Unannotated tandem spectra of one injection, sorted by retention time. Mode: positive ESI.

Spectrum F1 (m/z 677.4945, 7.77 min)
strong (>30%): 677.4948
medium (5-30%): 365.1436 337.1109 366.1478
weak (<5%): 338.1150 675.4728 339.1133

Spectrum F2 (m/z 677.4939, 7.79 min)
strong (>30%): 677.4952 365.1430
medium (5-30%): 337.1108 366.1459
weak (<5%): 338.1137 367.1480 675.4759

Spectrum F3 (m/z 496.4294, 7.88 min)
strong (>30%): 494.5793 89.0616 493.3390 197.0179 261.1146 477.3400
medium (5-30%): 123.1214

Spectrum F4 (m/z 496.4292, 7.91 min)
strong (>30%): 494.5682 133.0883 105.0339 283.1893

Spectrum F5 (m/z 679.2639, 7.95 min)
strong (>30%): 365.1425 337.1094 677.4944
medium (5-30%): 366.1444 338.1146
weak (<5%): 367.1503

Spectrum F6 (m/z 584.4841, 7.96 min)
strong (>30%): 337.1107 558.0181 133.0844 89.0614 267.1640 177.1156 581.3676 371.2374 582.3820

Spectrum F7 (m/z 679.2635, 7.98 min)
strong (>30%): 365.1429 677.4948 337.1101
medium (5-30%): 366.1454 338.1140
weak (<5%): 367.1483 339.1166

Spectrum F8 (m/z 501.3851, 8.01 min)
strong (>30%): 501.3854
medium (5-30%): 499.3849
weak (<5%): 433.1942 415.1891 499.3079 451.2126 261.1126 434.2005 435.2017 499.2627 452.2155

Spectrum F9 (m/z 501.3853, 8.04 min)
strong (>30%): 501.3859 499.3840
medium (5-30%): 433.2035 415.1909
weak (<5%): 451.2147 397.1742 499.2712 498.3698

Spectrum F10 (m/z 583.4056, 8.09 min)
strong (>30%): 583.4034
weak (<5%): 558.0292 337.1074 580.3864 285.0323 89.0619 385.1778

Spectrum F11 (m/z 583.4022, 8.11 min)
strong (>30%): 583.4024
weak (<5%): 267.1620 580.3956 558.0195

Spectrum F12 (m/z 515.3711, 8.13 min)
strong (>30%): 515.3696
medium (5-30%): 513.3686 397.2796 455.3198 415.2981
weak (<5%): 497.3654

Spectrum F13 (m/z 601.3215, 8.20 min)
strong (>30%): 601.3206 315.1017
medium (5-30%): 527.2474 545.2585 259.0389 499.2517 179.0702 471.1847
weak (<5%): 546.2637 316.1044 528.2494 501.2678 443.1885 500.2595 365.1420 177.0306 472.1880 369.1162 371.1286 427.1969 489.1956 215.0479 445.1985 333.1123 260.0405 397.1097 453.1748 233.0942

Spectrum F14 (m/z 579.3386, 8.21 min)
strong (>30%): 262.9987 180.9925 235.0033
medium (5-30%): 244.9876 319.0629 237.0550 199.0031 264.0030 449.2018 216.9924 219.0082 152.9973 162.9816 393.1357 375.1252
weak (<5%): 281.0094 291.0663 337.0741 293.1208 236.0052 191.0132 320.0665 275.0717 181.9952 347.1280 576.4221

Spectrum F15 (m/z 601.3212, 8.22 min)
strong (>30%): 601.3212 315.1019
medium (5-30%): 545.2577 527.2455 259.0385 179.0703 499.2520 471.1831 316.1061
weak (<5%): 546.2614 501.2657 528.2518 443.1884 500.2554 177.0320 427.1886 445.2018 472.1860 260.0445 159.0215 489.1945 369.1118 365.1432 371.1304 213.0309 415.1194 502.2724 215.0470

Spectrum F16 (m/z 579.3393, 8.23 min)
strong (>30%): 262.9989 180.9922 235.0034
medium (5-30%): 244.9888 319.0638 264.0032 216.9921 199.0030 237.0551 219.0070 449.2015 393.1370 162.9814 375.1273 152.9973
weak (<5%): 281.0107 291.0653 337.0745 293.1205 191.0123 181.9952 188.9980 236.0072 275.0713

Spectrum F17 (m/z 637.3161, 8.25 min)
strong (>30%): 581.2510 637.3146 393.0935 582.2567
medium (5-30%): 525.1883 337.0291 526.1929 325.2041 583.2585 394.0966 469.1254 147.1161
weak (<5%): 239.0490 337.1071 338.0338 295.1129

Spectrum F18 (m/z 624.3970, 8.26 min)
strong (>30%): 622.0392
medium (5-30%): 540.0145
weak (<5%): 477.9981 558.0247

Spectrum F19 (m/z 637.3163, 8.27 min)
strong (>30%): 581.2524 393.0933 637.3158 525.1882 582.2551
medium (5-30%): 337.0288 526.1920 147.1189 394.0957 469.1264 583.2581
weak (<5%): 239.0498 338.0319 295.1139

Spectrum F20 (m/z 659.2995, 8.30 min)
strong (>30%): 659.2975
medium (5-30%): 657.4671
weak (<5%): 136.0653 125.0047 656.4728

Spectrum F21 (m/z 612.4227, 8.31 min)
strong (>30%): 612.4241
medium (5-30%): 609.3790 609.4150 608.8782
weak (<5%): 609.8701 609.9148 610.4318 323.0975

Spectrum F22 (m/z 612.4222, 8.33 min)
strong (>30%): 612.4229
medium (5-30%): 609.3845 608.8770
weak (<5%): 209.0601 609.8909 609.3270 610.3474 337.1083 393.3605 610.4283 610.0405 315.1002

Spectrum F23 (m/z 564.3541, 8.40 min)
strong (>30%): 564.3513
medium (5-30%): 561.4373 401.2947 133.0861 357.2650 169.0300 445.3171 562.4448 89.0614 337.1147 561.3495 559.3907 125.0034 323.0867 367.1182 325.2029 151.0173 454.2892 393.2141

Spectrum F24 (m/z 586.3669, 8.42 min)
strong (>30%): 586.3660
medium (5-30%): 584.3935 445.3175 558.0271 367.1188 489.3462 583.4305 533.3880 577.4031 411.1405 125.0013 583.3926
weak (<5%): 133.0873 323.0884

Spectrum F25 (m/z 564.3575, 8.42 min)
strong (>30%): 564.3526
medium (5-30%): 561.4358 561.3854 323.0973 357.2617 367.1205 445.3180 207.1387 401.2980 125.0036 251.1265 455.1673 562.3802 561.3463

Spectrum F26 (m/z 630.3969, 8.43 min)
strong (>30%): 630.3939
medium (5-30%): 627.4213 628.4426 627.9345 621.4356 577.3987 533.3753 455.1674 367.1208 578.3979 411.1444 337.1107 627.3476 125.0032 489.3473 401.2958
weak (<5%): 445.3226 507.2800 594.3516

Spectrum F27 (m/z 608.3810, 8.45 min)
strong (>30%): 608.3790
medium (5-30%): 605.4256 577.3964 489.3535 445.3185 606.4019
weak (<5%): 337.1115 151.0163 257.0832 605.3521 401.2760 472.3359 133.0871 455.1719 603.4185 499.1966 560.3923 367.1271 605.9155 437.2347

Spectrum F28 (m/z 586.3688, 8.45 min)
strong (>30%): 586.3672
medium (5-30%): 489.3492 583.3962 584.3937 367.1166 401.2913 577.4022 337.1134 558.0217 133.0887 445.3244
weak (<5%): 383.2932 583.3058 533.3772 455.1783 427.3132 559.3894

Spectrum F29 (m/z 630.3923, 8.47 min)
strong (>30%): 630.3912
medium (5-30%): 627.4211 628.4299 309.2835 577.4033 411.1451 89.0622
weak (<5%): 445.3260 499.1972 533.3665 169.0186 621.4023

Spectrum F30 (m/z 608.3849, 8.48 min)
strong (>30%): 608.3760 309.2853
medium (5-30%): 445.3226 489.3438 367.1193 605.9193 310.2891 533.3744 605.3828 411.1537 455.1715 490.3457 577.4102 595.3251
weak (<5%): 125.0006 559.3907 446.3253 401.2972

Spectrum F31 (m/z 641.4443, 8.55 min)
strong (>30%): 641.4449
medium (5-30%): 325.2053 337.1111
weak (<5%): 639.3936 639.4473 326.2063 503.3213 117.0922

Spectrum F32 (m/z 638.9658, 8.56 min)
strong (>30%): 325.2031 337.1094 637.3999
medium (5-30%): 338.1150 636.4398 117.0935 635.4313 309.2854 323.0943 125.0044

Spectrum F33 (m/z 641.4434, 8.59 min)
strong (>30%): 641.4430
medium (5-30%): 337.1079 325.2030
weak (<5%): 639.3901 389.2629 326.2034 639.8911 233.1738

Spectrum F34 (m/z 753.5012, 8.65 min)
strong (>30%): 753.5021
medium (5-30%): 445.3196 751.5229 323.0881 489.3449 367.1165
weak (<5%): 337.1118 401.3056 751.4628 446.3274 383.2818 751.9549

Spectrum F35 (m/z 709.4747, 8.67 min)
strong (>30%): 709.4702 365.1414
medium (5-30%): 366.1443 707.5006 401.2929 445.3176 707.4415 323.0932 337.1072 175.1346 367.1273
weak (<5%): 108.0884 99.0806 446.3231 233.1820 429.2921 707.9254 117.0939 463.2523 481.2632 489.3475 551.2722 279.0659

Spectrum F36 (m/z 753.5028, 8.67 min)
strong (>30%): 753.4987
medium (5-30%): 751.5269 401.2908 445.3174 367.1177
weak (<5%): 489.3432 323.0914 337.1111 383.2870 419.2250 339.2556

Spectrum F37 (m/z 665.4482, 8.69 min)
strong (>30%): 665.4446
medium (5-30%): 663.4772 401.2928 323.0902 445.3219 357.2665 663.3856 365.1396 663.8869
weak (<5%): 325.2031 402.3009 662.4910 337.1124 133.0887 339.2652 463.2535 622.0333

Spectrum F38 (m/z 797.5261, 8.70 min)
strong (>30%): 797.5273
medium (5-30%): 795.5496 445.3213
weak (<5%): 489.3431 323.0904 401.3008 367.1256 337.1002 411.1490 795.4980 507.2761 551.3010 794.5316

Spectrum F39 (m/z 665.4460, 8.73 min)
strong (>30%): 665.4464
medium (5-30%): 663.4750 401.2910 663.3965 357.2679 663.9057 365.1385 323.0938 325.1995 358.2745
weak (<5%): 445.3202 136.0634 279.0624 662.3984 402.2877 117.0908

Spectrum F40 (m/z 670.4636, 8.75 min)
strong (>30%): 670.4634
medium (5-30%): 667.4497 365.1385 667.5217
weak (<5%): 668.5290 366.1411 325.2032 668.4349 186.1240 337.1093 447.2954

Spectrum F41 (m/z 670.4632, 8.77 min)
strong (>30%): 670.4630
medium (5-30%): 365.1453
weak (<5%): 667.4218 667.5241 325.2027 157.1051 668.4265 668.5270 117.0931 175.1320

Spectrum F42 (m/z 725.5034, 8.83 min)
strong (>30%): 725.5034 723.4846
medium (5-30%): 365.1310 563.3868 496.3332 525.3589 232.1133 175.1315 337.1067

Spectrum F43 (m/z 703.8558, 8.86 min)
strong (>30%): 365.1424
medium (5-30%): 366.1427 117.0938 701.5122 401.2928 337.1085

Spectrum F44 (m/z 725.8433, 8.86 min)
strong (>30%): 725.8438 723.4854
medium (5-30%): 496.8276 117.0928 563.3803 337.1083 447.2994

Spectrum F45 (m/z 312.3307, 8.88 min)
strong (>30%): 149.0613 312.3289
medium (5-30%): 105.0346 88.0778 116.9727
weak (<5%): 135.0840

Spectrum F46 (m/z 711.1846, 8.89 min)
strong (>30%): 709.4717
medium (5-30%): 365.1412 366.1448 401.2935 323.0891 357.2652 108.0867 445.3148 117.0918
weak (<5%): 175.1340 233.1786 707.5059 166.1310 137.1084 337.1097 367.1234 157.1065 708.4877 447.2960 295.2261 481.2630 709.3695 563.4009 338.1162 679.4731 339.2570 621.4166 463.2462

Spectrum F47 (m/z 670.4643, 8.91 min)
strong (>30%): 670.4633
medium (5-30%): 667.4153 365.1402 325.2030 668.4107

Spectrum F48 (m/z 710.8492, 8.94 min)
strong (>30%): 365.1416 366.1450
medium (5-30%): 401.2917 108.0874 708.5023 117.0924 707.4921 175.1356 166.1290 323.0906 337.1095 357.2661 233.1774 563.3780 137.1076 186.1270 679.4603 279.0661 445.3171 621.4393 115.0747 708.9901 447.3022 99.0822 506.3468 157.1259 367.1351 419.2277

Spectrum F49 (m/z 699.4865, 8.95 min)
strong (>30%): 699.4845
weak (<5%): 117.0929 621.4376 447.2965 175.1357 115.0787 697.4385

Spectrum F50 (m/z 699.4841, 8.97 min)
strong (>30%): 699.4843
weak (<5%): 117.0935 175.1352 389.2567 233.1790 447.2950 412.7365 621.4283 563.3901 696.4885 338.1092 505.3384 115.0753 697.4698

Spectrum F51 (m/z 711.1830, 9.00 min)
strong (>30%): 709.4720
medium (5-30%): 365.1390 366.1420 401.2906 175.1358 337.1042 117.0900 563.3854 108.0862 157.1244 357.2611 505.3373
weak (<5%): 323.0897 621.4321 367.1412 679.4717 389.2589 233.1750 99.0818 708.5068 707.4986 115.0767 87.0474 137.1077 273.1823 445.3155 279.0600 324.1030

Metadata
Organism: Homo sapiens
Instrument: maXis
Preparation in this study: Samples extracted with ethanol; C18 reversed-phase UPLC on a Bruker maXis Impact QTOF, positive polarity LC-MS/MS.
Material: skin swab
Clinical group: healthy late preterm infant
Method: C18 RP-UPLC maXis Impact positive mode
MassIVE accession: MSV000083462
